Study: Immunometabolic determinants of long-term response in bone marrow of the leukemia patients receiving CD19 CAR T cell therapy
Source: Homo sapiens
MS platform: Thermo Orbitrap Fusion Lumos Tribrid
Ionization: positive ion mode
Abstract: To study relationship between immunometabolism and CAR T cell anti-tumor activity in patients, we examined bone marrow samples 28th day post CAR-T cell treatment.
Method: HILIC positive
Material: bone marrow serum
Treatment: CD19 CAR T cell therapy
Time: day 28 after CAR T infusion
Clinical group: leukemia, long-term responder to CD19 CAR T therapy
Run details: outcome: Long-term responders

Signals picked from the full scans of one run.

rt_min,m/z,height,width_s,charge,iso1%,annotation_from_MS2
1.35,263.237,4.7e6,6,1,24,C18H31O+
1.35,579.497,2.5e6,6,1,38,
1.35,118.065,2.1e6,6,-,-,
1.35,95.085,2.0e6,7,-,-,
1.35,614.535,2.0e6,4,1,36,
1.36,279.232,1.5e7,5,1,18,C18H31O2+
1.36,297.243,3.9e6,4,1,23,C18H33O3+
1.36,277.216,3.1e6,6,1,19,
1.36,251.201,2.7e6,4,1,15,C16H27O2+
1.36,467.373,2.4e6,4,1,35,C28H51O5+
1.36,405.373,2.2e6,6,1,29,
1.37,122.096,7.3e6,16,-,-,C8H12N+
1.38,577.482,6.5e6,5,1,42,C36H65O5+
1.38,465.357,2.4e6,4,1,29,C28H49O5+
1.39,521.420,1.2e7,3,1,30,
1.39,265.163,9.8e6,15,-,-,
1.39,539.430,3.1e6,4,1,34,C32H59O6+
1.39,503.409,2.9e6,4,1,29,
1.39,391.357,2.2e6,6,-,-,
1.39,223.169,2.0e6,7,-,-,
1.40,399.251,2.2e6,175,1,29,
1.40,532.251,2.2e6,169,1,36,
1.41,519.404,4.0e6,6,1,32,C32H55O5+
1.42,146.060,2.3e6,15,1,13,C9H8NO+
1.42,328.233,2.0e6,3,1,22,C14H34NO7+
1.43,130.065,2.9e6,11,-,-,C9H8N+
1.44,100.076,5.7e7,2,-,-,
1.44,372.259,3.1e6,2,-,-,C16H38NO8+
1.44,98.096,3.1e6,3,1,10,C6H12N+
1.45,175.087,6.8e6,2,1,12,
1.45,416.285,2.1e6,2,-,-,
1.46,126.091,1.8e8,4,1,8,
1.46,171.113,4.7e7,4,1,9,
1.46,154.086,4.0e7,4,1,8,C8H12NO2+
1.46,340.072,2.4e6,4,1,19,
1.46,193.095,2.0e6,4,-,-,
1.48,216.069,4.5e6,4,1,10,C9H14NO3S+
1.49,100.076,2.9e8,3,1,0,
1.49,101.079,1.6e7,3,1,3,
1.49,124.087,8.1e6,2,1,6,
1.49,83.060,2.5e6,4,-,-,C4H7N2+
1.50,123.055,2.3e6,11,-,-,Nicotinamide; C6H6N2O [M+H]+
1.51,125.107,5.7e6,3,1,8,C7H13N2+
1.54,122.096,4.3e6,6,-,-,C8H12N+
1.54,195.123,2.1e6,21,1,9,
1.58,181.072,5.6e6,4,1,8,
1.59,145.076,4.3e6,5,1,9,
1.60,123.055,1.4e7,5,1,6,Nicotinamide; C6H6N2O [M+H]+
1.60,126.091,4.4e6,2,-,-,C7H12NO+
1.60,187.144,2.4e6,3,1,12,
1.61,74.096,2.0e6,10,-,-,
1.61,124.087,2.0e6,7,-,-,C6H10N3+
1.63,126.091,4.9e6,7,-,-,C7H12NO+
1.64,74.096,2.0e6,2,-,-,
1.65,125.107,4.0e6,8,1,8,C7H13N2+
1.65,130.065,2.7e6,8,-,-,C9H8N+
1.66,344.228,5.4e6,5,1,15,C14H34NO8+
1.67,218.092,9.5e6,12,1,12,C11H12N3O2+
1.68,185.129,1.3e7,5,1,9,C9H17N2O2+
1.68,83.060,2.5e6,18,-,-,C4H7N2+
1.69,388.254,7.3e6,5,1,17,
1.69,294.160,5.5e6,3,1,18,C18H20N3O+
1.69,124.087,2.0e6,15,-,-,C6H10N3+
1.71,130.065,4.8e6,6,1,8,C9H8N+
1.71,100.076,3.4e6,12,-,-,
1.72,170.118,7.9e6,6,1,9,C9H16NO2+
1.72,122.096,4.3e6,3,-,-,C8H12N+
1.72,173.128,3.1e6,7,1,9,C8H17N2O2+
1.72,432.280,2.9e6,6,1,20,C18H42NO10+
1.75,74.096,2.2e6,6,-,-,
1.84,83.060,2.1e6,9,-,-,
1.86,74.096,2.1e6,3,1,6,
1.90,130.065,2.6e6,3,-,-,
1.91,122.096,5.0e6,16,-,-,C8H12N+
1.94,130.065,2.6e6,5,-,-,
1.95,153.066,6.6e6,14,-,-,C7H8N2O2 [M+H]+
1.98,221.092,9.2e6,26,-,-,C11H13N2O3+
1.99,191.082,2.3e6,22,-,-,C10H11N2O2+
1.99,154.050,2.0e6,10,-,-,C7H8NO3+
2.04,252.020,5.9e6,79,-,-,
2.04,122.096,5.0e6,3,-,-,C8H12N+
2.04,278.139,2.7e6,113,-,-,C15H20NO4+
2.04,269.099,2.3e6,41,1,22,C17H17OS+
2.08,210.993,3.1e6,80,-,-,
2.08,74.096,2.2e6,22,-,-,
2.20,310.217,5.5e7,8,1,22,Methadone; C21H27NO [M+H]+
2.20,116.071,2.0e6,4,-,-,C5H10NO2+
2.22,146.081,2.0e6,9,1,8,
2.24,83.060,2.0e6,9,-,-,
2.26,278.190,1.3e7,6,1,22,
2.28,74.096,2.4e6,3,-,-,
2.29,122.096,5.3e6,4,-,-,C8H12N+
2.33,145.076,5.6e6,32,-,-,C9H9N2+
2.34,116.071,3.3e6,11,1,6,C5H10NO2+
2.41,218.092,1.9e7,30,1,12,C11H12N3O2+
2.52,83.060,2.2e6,14,-,-,
2.53,122.096,5.3e6,3,-,-,C8H12N+
2.58,264.160,6.4e7,32,1,17,C15H22NO3+
2.58,125.107,3.1e6,75,-,-,C7H13N2+
2.58,83.060,2.3e6,22,-,-,
2.58,173.071,2.0e6,65,1,12,C10H9N2O+
2.62,122.096,5.5e6,5,-,-,C8H12N+
2.65,168.113,4.1e6,21,1,8,C8H14N3O+
2.72,74.096,2.7e6,30,-,-,
2.75,167.093,3.4e6,17,1,9,C7H11N4O+
2.87,122.096,5.3e6,14,-,-,C8H12N+
2.87,74.096,2.7e6,7,-,-,
2.96,782.569,1.8e7,16,1,48,
3.02,122.096,5.8e6,11,-,-,C8H12N+
3.06,125.107,2.6e6,3,-,-,C7H13N2+
3.09,83.060,2.0e6,4,-,-,
3.11,784.584,1.6e7,18,1,49,
3.12,125.107,2.7e6,7,-,-,C7H13N2+
3.13,786.599,1.6e7,18,1,47,PC 36:2; C44H84NO8P [M+H]+
3.16,74.096,3.2e6,15,-,-,
3.19,184.073,2.5e6,31,-,-,C5H15NO4P+
3.20,178.288,2.5e6,4,-,-,
3.21,102.128,2.2e6,22,-,-,C6H16N+
3.24,760.582,2.6e7,18,1,40,
3.24,756.554,3.9e6,18,-,-,PC 34:3; C42H78NO8P [M+H]+
3.24,83.060,2.3e6,3,-,-,
3.27,125.107,2.5e6,5,-,-,C7H13N2+
3.28,758.569,9.0e7,17,1,46,PC 34:2; C42H80NO8P [M+H]+
3.28,84.285,2.5e6,17,-,-,
3.29,74.096,3.2e6,9,-,-,
3.30,178.290,2.1e6,4,-,-,
3.31,83.060,2.1e6,4,-,-,
3.37,74.096,3.3e6,2,-,-,
3.40,732.554,6.3e6,15,1,44,
3.40,122.096,5.9e6,8,-,-,C8H12N+
3.40,74.096,3.8e6,3,-,-,
3.40,100.076,2.1e6,5,-,-,
3.44,154.097,4.5e6,10,-,-,N-Acetylhistamine; C7H11N3O [M+H]+
3.45,74.096,3.4e6,3,-,-,
3.46,268.191,2.2e6,14,1,16,
3.47,100.076,2.2e6,4,-,-,
3.49,74.096,3.3e6,4,-,-,
3.58,74.096,3.6e6,4,-,-,
3.58,125.107,3.0e6,23,-,-,C7H13N2+
3.61,151.061,3.2e6,15,-,-,C6H7N4O+
3.63,252.020,5.3e6,38,-,-,
3.64,74.096,3.9e6,3,-,-,
3.64,210.993,2.7e6,36,-,-,
3.67,122.097,4.9e6,5,-,-,C8H12N+
3.71,125.107,3.0e6,8,-,-,C7H13N2+
3.71,102.128,2.5e6,37,-,-,C6H16N+
3.72,83.060,2.4e6,28,-,-,
3.76,154.097,7.6e6,24,-,-,N-Acetylhistamine; C7H11N3O [M+H]+
3.78,122.096,5.3e6,8,-,-,C8H12N+
3.78,124.087,2.0e6,49,-,-,
3.83,125.107,2.8e6,5,-,-,C7H13N2+
3.84,122.096,5.0e6,8,-,-,C8H12N+
3.84,74.096,4.3e6,24,-,-,
3.89,125.107,2.9e6,6,-,-,C7H13N2+
3.90,269.099,2.9e6,30,1,15,
3.90,102.128,2.7e6,7,-,-,C6H16N+
3.92,83.060,2.3e6,7,-,-,
3.99,102.128,2.4e6,5,-,-,C6H16N+
4.01,114.062,2.2e6,6,-,-,
4.02,122.096,4.8e6,28,-,-,C8H12N+
4.09,114.061,3.3e6,5,-,-,
4.19,102.128,2.2e6,7,-,-,C6H16N+
4.21,114.068,1.1e7,21,-,-,
4.26,74.096,4.0e6,11,-,-,
4.27,136.048,4.2e6,23,-,-,
4.28,114.066,9.0e8,22,1,0,C4H8N3O+
4.28,115.069,3.9e7,22,1,5,
4.28,115.063,9.8e6,22,-,-,
4.29,227.125,7.3e7,21,1,8,
4.31,114.072,3.9e6,23,-,-,
4.37,125.107,2.7e6,24,-,-,C7H13N2+
4.39,202.180,5.9e6,17,-,-,4-Hydroxy-1-(2-hydroxyethyl)-2;2;6;6-tetramethylpiperidine; C11H23NO2 [M+H]+
4.39,250.105,5.6e6,13,-,-,
4.39,138.043,2.2e6,6,-,-,
4.43,125.107,2.8e6,8,-,-,C7H13N2+
4.45,273.084,2.9e6,9,1,14,C10H9N8O2+
4.46,137.046,1.9e8,12,1,0,
4.46,138.049,1.1e7,12,-,-,
4.46,122.096,4.3e6,8,-,-,C8H12N+
4.46,138.043,2.8e6,6,-,-,
4.46,306.005,2.6e6,10,1,15,
4.46,111.055,2.3e6,7,-,-,C5H7N2O+
4.48,159.028,2.5e6,10,1,6,
4.50,115.069,2.2e6,5,-,-,
4.51,83.060,2.0e6,9,-,-,
4.58,111.055,2.6e6,7,-,-,C5H7N2O+
4.62,122.096,4.1e6,19,-,-,C8H12N+
4.62,252.020,3.7e6,38,1,10,
4.69,532.251,2.0e6,50,-,-,
4.71,83.060,2.6e6,9,-,-,
4.78,83.060,2.5e6,6,1,5,
4.85,108.056,3.5e6,15,-,-,C5H6N3+
4.86,125.107,3.1e6,21,-,-,C7H13N2+
4.98,108.056,3.3e6,8,-,-,C5H6N3+
4.98,125.107,2.8e6,10,-,-,C7H13N2+
4.98,83.060,2.6e6,15,-,-,
4.99,114.066,3.7e6,9,-,-,
5.06,524.371,2.4e7,44,1,29,LPC 18:0; C26H54NO7P [M+H]+
5.06,284.186,4.1e6,8,1,16,
5.08,74.096,1.2e7,42,1,6,
